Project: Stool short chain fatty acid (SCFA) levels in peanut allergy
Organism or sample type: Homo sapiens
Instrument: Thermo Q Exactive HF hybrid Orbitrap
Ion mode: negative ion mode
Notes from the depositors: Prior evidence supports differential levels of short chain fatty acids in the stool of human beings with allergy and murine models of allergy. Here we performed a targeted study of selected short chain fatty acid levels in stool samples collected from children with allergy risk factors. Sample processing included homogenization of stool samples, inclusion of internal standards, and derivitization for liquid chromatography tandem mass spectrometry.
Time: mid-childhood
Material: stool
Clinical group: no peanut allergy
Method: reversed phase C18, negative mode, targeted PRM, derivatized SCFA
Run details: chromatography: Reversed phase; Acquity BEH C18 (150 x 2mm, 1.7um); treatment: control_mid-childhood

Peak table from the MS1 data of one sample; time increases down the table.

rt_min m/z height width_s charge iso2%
6.92 213.104 5.4e7 4 1 1
6.92 249.081 2.4e6 4 1 33
6.92 259.110 5.5e5 4 1 -
6.92 311.993 1.4e5 7 - -
6.92 311.003 6.8e4 4 - -
6.92 311.072 6.5e4 4 - -
6.92 303.136 5.9e4 4 - -
6.92 343.167 4.8e4 3 1 -
6.92 313.990 3.9e4 5 - -
6.92 494.002 3.3e4 4 - -
6.92 482.128 2.8e4 5 - -
6.92 276.100 4.9e5 5 1 -
6.92 427.216 3.0e5 3 1 -
6.92 281.092 2.2e5 5 - -
6.92 326.091 1.2e5 5 - -
6.92 248.075 7.3e4 4 - -
6.92 315.030 6.5e4 4 1 35
6.92 210.884 6.3e4 35 - -
6.92 321.032 4.3e4 3 - -
6.92 313.001 4.1e4 4 - -
6.92 153.052 3.1e4 3 - -
6.92 250.072 2.8e4 4 - -
6.92 250.078 2.8e4 5 - -
6.93 212.098 1.6e6 5 - -
6.93 426.014 2.0e5 4 - -
6.93 197.076 8.7e4 5 - -
6.93 170.943 7.4e4 2 - -
6.93 170.098 3.7e4 4 - -
6.93 230.766 2.5e4 4 - -
6.93 440.114 2.9e4 3 - -
6.93 241.054 2.7e4 24 - -
6.94 240.929 2.9e4 204 - -
6.95 422.185 2.7e4 3 - -
6.96 213.050 9.7e4 2 - -
6.96 209.070 5.4e4 4 - -
6.97 208.072 4.9e6 4 1 1
6.97 244.049 1.8e5 4 - -
6.97 246.046 7.0e4 4 - -
6.97 322.066 5.1e5 4 - -
6.97 227.092 4.8e4 8 - -
6.98 254.078 3.3e4 5 - -
6.98 197.076 7.0e4 101 - -
6.98 164.956 9.9e4 133 - -
6.98 323.069 6.9e4 4 - -
6.98 271.069 5.6e4 4 - -
6.98 304.964 4.1e4 4 1 59
7.00 157.011 5.8e4 69 - -
7.02 316.094 1.2e5 3 1 -
7.07 341.089 4.8e4 3 1 -
7.10 319.080 3.5e4 3 1 -
7.11 316.094 1.2e5 3 1 -
7.11 362.100 8.4e4 3 1 -
7.11 430.087 6.7e4 3 1 -
7.13 170.944 6.0e4 67 - -
7.14 282.110 4.0e4 3 1 -
7.20 215.010 2.6e4 4 - -
7.21 180.041 2.6e4 3 - -
7.28 227.092 5.3e4 28 - -
7.32 267.076 3.5e4 4 - -
7.33 266.078 3.6e6 4 1 1
7.33 234.052 1.1e6 4 1 1
7.33 380.071 7.6e5 4 - -
7.33 302.055 1.8e5 4 1 34
7.33 329.074 1.1e5 4 1 -
7.34 334.066 8.2e4 4 1 -
7.34 362.969 8.2e4 5 1 80
7.34 302.040 3.6e4 4 1 -
7.34 381.075 1.0e5 4 - -
7.35 296.021 2.5e4 3 - -
7.36 260.044 3.3e5 3 1 -
7.36 306.050 2.1e5 3 1 -
7.41 410.138 4.0e4 3 1 -
7.42 296.145 5.5e4 4 1 -
7.43 272.035 1.8e5 3 1 4
7.48 210.052 2.5e4 3 - -
7.49 197.963 1.5e5 40 - -
7.51 215.010 2.6e4 2 - -
7.67 220.073 3.8e4 3 1 -
7.70 323.082 2.6e4 3 1 -
7.77 220.073 8.7e4 4 1 -
7.80 265.926 1.5e5 4 1 13
7.81 416.183 2.6e4 3 1 -
7.81 301.036 7.6e4 3 1 -
7.84 284.071 3.0e4 3 1 -
7.85 252.099 1.5e5 3 1 -
7.85 366.092 5.0e4 3 1 -
7.93 201.113 5.7e4 11 1 -
7.96 252.013 1.3e5 4 1 -
7.99 192.928 1.3e5 71 - -
7.99 220.073 1.0e5 3 1 -
7.99 212.911 3.8e4 48 - -
8.04 225.164 5.0e4 2 - -
8.05 300.099 5.9e4 4 - -
8.05 360.157 3.5e4 2 - -
8.06 228.125 6.2e4 3 - -
8.06 313.112 2.5e4 3 - -
8.06 170.943 6.1e4 3 - -
8.07 321.998 2.5e5 6 - -
8.07 370.030 2.3e5 3 - -
8.07 340.098 5.5e4 5 - -
8.07 400.014 4.3e4 3 - -
8.07 325.004 4.3e4 4 - -
8.07 366.035 3.1e4 3 - -
8.07 325.032 2.9e4 3 - -
8.08 339.100 5.9e6 5 1 1
8.08 327.033 1.1e5 4 1 38
8.08 323.084 9.7e4 4 - -
8.08 355.171 8.0e4 3 - -
8.08 323.075 7.6e4 4 - -
8.08 315.139 7.3e4 4 - -
8.08 332.027 6.6e4 4 - -
8.08 262.081 6.1e4 3 - -
8.08 360.001 4.5e4 5 - -
8.08 333.035 4.0e4 4 - -
8.08 182.101 2.8e4 3 - -
8.08 225.107 9.6e7 4 1 1
8.08 261.084 4.7e6 4 1 32
8.08 226.104 9.1e5 4 1 7
8.08 288.103 8.4e5 4 1 -
8.08 224.101 4.0e5 4 - -
8.08 438.017 2.6e5 4 1 -
8.08 158.978 1.9e5 159 - -
8.08 323.006 7.7e4 3 - -
8.08 343.043 7.4e4 4 - -
8.08 313.124 4.2e4 3 - -
8.08 209.112 3.9e4 2 - -
8.08 357.186 3.1e4 4 - -
8.08 301.123 2.7e4 3 - -
8.08 341.155 2.6e4 3 - -
8.08 335.033 2.5e4 3 - -
8.09 451.222 9.0e5 3 1 2
8.09 271.113 7.6e5 4 1 -
8.09 293.095 3.6e5 4 1 -
8.09 487.199 2.4e5 3 1 29
8.09 224.214 5.2e4 2 - -
8.09 334.025 3.0e4 4 - -
8.09 264.078 2.9e4 3 - -
8.09 396.891 2.6e4 4 - -
8.10 224.212 5.6e4 3 - -
8.10 323.001 3.2e4 5 - -
8.10 222.088 8.0e4 4 - -
8.11 338.094 2.6e4 4 - -
8.11 232.763 2.5e4 1 - -
8.13 197.963 6.0e4 6 - -
8.14 215.010 3.0e4 9 - -
8.15 343.125 2.5e4 3 - -
8.16 229.132 2.0e5 3 1 -
8.17 325.993 4.0e4 6 - -
8.18 210.884 5.9e4 5 - -
8.18 332.027 5.9e4 4 - -
8.18 357.186 2.8e4 4 - -
8.19 339.100 5.0e6 5 1 1
8.19 438.017 2.4e5 4 1 -
8.19 487.199 1.4e5 3 1 34
8.19 206.972 8.8e4 150 - -
8.19 224.213 7.7e4 2 - -
8.19 355.171 6.5e4 3 1 -
8.19 343.043 6.2e4 4 - -
8.19 340.098 6.2e4 4 - -
8.19 360.001 4.6e4 4 - -
8.19 370.030 2.2e5 4 - -
8.19 323.084 9.6e4 4 - -
8.19 315.139 7.4e4 4 - -
8.19 262.081 5.1e4 3 - -
8.19 329.028 4.5e4 4 - -
8.19 182.101 3.6e4 3 - -
8.20 225.107 7.9e7 4 1 1
8.20 261.084 4.0e6 4 1 31
8.20 288.103 7.8e5 4 1 -
8.20 271.113 7.7e5 4 1 -
8.20 226.104 7.5e5 4 1 8
8.20 293.095 3.2e5 4 1 -
8.20 323.996 1.7e5 5 - -
8.20 323.006 8.7e4 4 - -
8.20 446.906 3.9e4 6 - -
8.20 313.124 3.3e4 3 - -
8.20 333.035 3.2e4 5 - -
8.20 395.020 2.9e4 4 - -
8.21 451.222 7.3e5 4 1 3
8.21 327.033 9.3e4 5 - -
8.21 323.075 7.0e4 4 - -
8.21 164.947 6.0e4 82 - -
8.21 325.004 5.5e4 4 - -
8.21 152.046 4.1e4 4 - -
8.21 334.025 2.7e4 5 - -
8.21 400.014 2.6e4 4 - -
8.21 361.083 2.6e4 3 - -
8.21 224.101 2.1e5 4 - -
8.21 286.088 3.6e4 3 - -
8.21 332.922 3.1e4 5 - -
8.21 212.882 2.9e4 7 - -
8.21 371.033 2.7e4 5 - -
8.22 448.203 3.6e5 3 1 -
8.22 223.086 2.5e5 4 - -
8.22 268.094 2.3e5 4 1 -
8.22 484.180 7.6e4 3 1 33
8.22 319.987 2.6e4 5 - -
8.22 225.168 3.6e5 3 - -
8.22 225.048 2.7e5 4 1 -
8.22 324.014 3.0e4 3 - -
8.23 222.088 2.5e7 4 1 -
8.23 258.065 1.1e6 4 1 34
8.23 290.076 1.2e5 4 1 -
8.23 198.936 1.1e5 35 - -
8.23 445.185 8.4e4 2 - -
8.23 320.065 3.6e4 3 - -
8.23 337.079 2.6e4 5 - -
8.23 285.084 2.4e5 4 - -
8.23 318.979 9.4e4 4 - -
8.23 434.999 8.5e4 4 1 -
8.23 367.011 7.0e4 4 - -
8.23 210.884 3.9e4 47 - -
8.24 336.082 1.7e6 4 1 1
8.24 157.011 5.7e4 31 - -
8.24 458.144 9.3e4 3 - -
8.24 320.977 6.6e4 4 - -
8.25 170.943 6.0e4 1 - -
8.25 213.104 5.5e4 39 - -
8.33 255.070 5.4e4 9 1 -
8.39 352.854 3.3e4 61 - -
8.41 316.198 3.3e4 3 1 -
8.43 170.944 5.5e4 25 - -
8.44 294.074 3.2e4 3 1 -
8.46 343.159 4.4e4 5 1 -
8.50 197.963 1.4e5 22 1 -
8.58 197.923 2.6e4 62 - -
8.65 379.234 3.3e4 15 - -
8.65 485.995 2.8e4 6 - -
8.66 157.011 3.9e4 1 - -
8.67 387.106 6.0e6 3 1 2
8.67 423.083 2.7e5 4 1 31
8.67 485.005 7.4e4 4 1 -
8.67 483.997 4.3e4 6 - -
8.67 455.094 3.7e5 3 1 2
8.67 450.102 1.5e5 4 1 -
8.67 388.104 8.0e4 4 - -
8.67 445.065 3.9e4 3 1 31
8.68 310.160 2.9e4 3 1 -
8.68 487.003 5.2e4 4 - -
8.72 417.117 7.7e4 3 1 -
8.74 211.097 4.9e4 17 - -
8.83 363.774 2.5e4 4 - -
8.84 263.878 1.7e5 4 1 73
8.84 165.978 1.2e5 3 1 9
8.93 197.963 1.4e5 31 - -
8.99 215.129 1.1e5 4 - -
9.00 380.108 3.5e4 4 1 -
9.00 266.115 1.7e5 4 1 -
9.03 341.143 3.5e4 5 1 -
9.14 245.161 5.6e5 3 1 1
9.14 359.154 1.1e5 3 1 -
9.14 281.137 2.6e4 3 1 37
9.15 171.980 9.0e4 3 1 34
9.15 244.154 6.6e4 3 - -
9.18 443.096 4.0e4 3 1 -
9.19 262.912 2.5e4 61 - -
9.20 183.004 1.1e5 3 - -
9.21 236.104 3.8e4 3 - -
9.22 170.944 5.3e4 33 - -
9.22 339.110 4.5e4 3 1 -
9.25 307.051 4.6e4 3 - -
9.26 352.080 6.3e4 4 - -
9.26 337.057 2.5e4 5 - -
9.26 359.154 5.3e6 5 1 1
9.26 313.148 4.4e5 4 1 -
9.26 363.097 1.5e5 4 - -
9.26 343.138 1.1e5 4 - -
9.26 343.059 7.8e4 2 - -
9.26 343.128 7.7e4 4 - -
9.26 360.151 6.9e4 4 - -
9.26 282.135 5.0e4 4 - -
9.26 309.154 3.4e4 4 - -
9.26 389.077 3.1e4 4 - -
9.26 321.177 2.6e4 4 - -
9.27 245.160 8.8e7 4 1 1
9.27 308.156 1.1e6 4 1 -
9.27 342.051 2.4e5 6 1 78
9.27 390.083 2.2e5 4 1 -
9.27 347.086 1.0e5 4 1 46
9.27 345.057 6.1e4 4 - -
9.27 375.224 5.4e4 4 - -
9.27 229.165 4.2e4 4 - -
9.27 396.891 3.1e4 11 - -
9.28 281.137 5.0e6 4 1 33
9.28 491.329 1.4e6 3 1 3
9.28 291.166 1.3e6 4 1 -
9.28 246.158 8.2e5 4 - -
9.28 307.150 1.5e5 4 - -
9.28 312.142 6.0e4 4 - -
9.28 489.316 5.7e4 4 - -
9.28 353.088 4.5e4 4 - -
9.28 346.047 4.0e4 5 - -
9.28 420.068 2.8e4 4 - -
9.28 386.089 2.8e4 4 - -
9.28 377.239 2.6e4 4 - -
9.28 244.154 1.1e7 4 - -
9.28 280.131 6.3e5 4 - -
9.28 490.323 3.0e5 4 - -
9.28 458.071 2.2e5 4 1 -
9.28 282.128 2.0e5 4 - -
9.28 335.193 7.7e4 4 1 -
9.28 279.125 7.1e4 4 - -
9.28 296.071 5.4e4 3 - -
9.28 380.055 4.4e4 4 - -
9.28 341.045 4.0e4 5 - -
9.28 415.074 3.1e4 4 - -
9.29 243.148 1.5e6 4 - -
9.29 358.148 8.4e5 4 - -
9.29 242.142 2.4e5 4 - -
9.29 290.160 1.7e5 4 - -
9.29 242.177 1.4e5 3 1 -
9.29 184.915 1.3e5 89 - -
9.29 289.154 3.0e4 3 - -
9.29 230.956 2.7e4 7 - -
9.29 359.032 2.6e4 5 - -
9.30 232.915 3.4e4 90 - -
9.30 170.944 6.4e4 6 - -
9.30 457.065 3.2e4 4 - -
9.30 306.144 3.2e4 3 - -
9.31 357.141 1.0e5 4 - -
9.31 241.136 2.5e4 3 - -
9.33 262.912 2.7e4 13 - -
9.34 190.928 6.3e4 59 - -
9.34 236.104 5.5e4 3 1 -
9.37 225.149 2.5e4 8 - -
9.37 170.944 5.0e4 9 - -
9.38 409.091 3.4e4 3 1 -
9.39 352.854 3.0e4 14 - -
9.39 261.851 2.5e4 14 - -
9.40 357.174 5.4e4 4 1 -
9.42 377.085 3.2e4 3 1 -
9.42 331.080 3.1e5 3 1 -
9.42 394.076 3.6e4 3 - -
9.43 445.073 1.2e5 3 1 4
9.43 367.057 3.1e4 3 1 36
9.44 298.156 7.9e4 11 - -
9.45 197.963 9.6e4 10 - -
9.47 414.092 3.5e4 3 1 -
9.48 300.099 2.9e5 3 1 -
9.48 427.101 5.5e4 3 1 -
9.51 269.086 1.0e5 5 1 -
9.52 339.019 5.9e4 1 - -
9.52 340.009 3.9e4 5 - -
9.52 338.012 1.9e5 5 - -
9.52 297.128 9.0e4 4 - -
9.52 385.049 3.4e4 3 - -
9.53 265.951 2.7e4 14 - -
9.54 353.116 5.0e6 5 1 1
9.54 307.111 4.3e5 5 1 -
9.54 357.059 1.3e5 4 - -
9.54 239.123 8.8e7 4 1 -
9.54 275.100 4.7e6 4 1 32
9.54 479.253 1.6e6 3 1 3
9.54 285.129 1.3e6 4 1 -
9.54 240.120 8.8e5 4 1 8
9.54 452.033 2.6e5 5 1 -
9.54 384.046 2.5e5 4 - -
9.54 337.022 9.4e4 4 1 61
9.54 337.091 7.6e4 4 - -
9.54 329.155 7.5e4 5 - -
9.54 354.113 5.9e4 5 - -
9.54 343.044 5.5e4 4 - -
9.54 315.139 3.3e4 4 - -
9.54 371.202 2.6e4 3 - -
9.55 302.119 1.1e6 4 1 -
9.55 238.117 4.3e5 3 - -
9.55 336.014 3.1e5 5 1 -
9.55 226.978 1.5e5 3 - -
9.55 337.100 9.5e4 5 - -
9.55 346.042 6.2e4 4 - -
9.55 369.186 6.0e4 4 - -
9.55 276.097 5.7e4 4 - -
9.55 347.050 4.8e4 4 - -
9.55 374.017 4.3e4 4 - -
9.55 352.110 3.7e4 3 - -
9.55 294.954 3.7e4 7 - -
9.55 414.030 2.6e4 5 - -
9.55 341.048 1.2e5 5 - -
9.55 348.041 3.6e4 4 - -
9.55 223.128 2.9e4 3 - -
9.56 409.036 2.9e4 5 - -
9.56 380.051 2.7e4 4 - -
9.56 331.020 2.6e4 5 - -
9.56 236.104 9.7e4 3 - -
9.56 311.133 4.1e4 5 - -
9.60 256.073 4.8e4 3 - -
9.62 170.943 4.7e4 2 - -
9.62 215.010 2.8e4 1 - -
9.63 298.156 1.1e5 11 - -
9.63 250.927 6.0e4 4 1 60
9.64 170.944 4.6e4 2 - -
9.65 298.157 1.2e5 2 - -
9.67 170.944 4.5e4 3 - -
9.70 298.157 1.1e5 3 - -
9.72 318.093 2.7e4 3 1 -
9.73 170.944 4.7e4 1 - -
9.78 298.156 1.1e5 5 - -
9.80 170.944 4.6e4 7 - -
9.81 222.052 3.2e4 3 1 -
9.84 190.062 3.6e4 3 - -
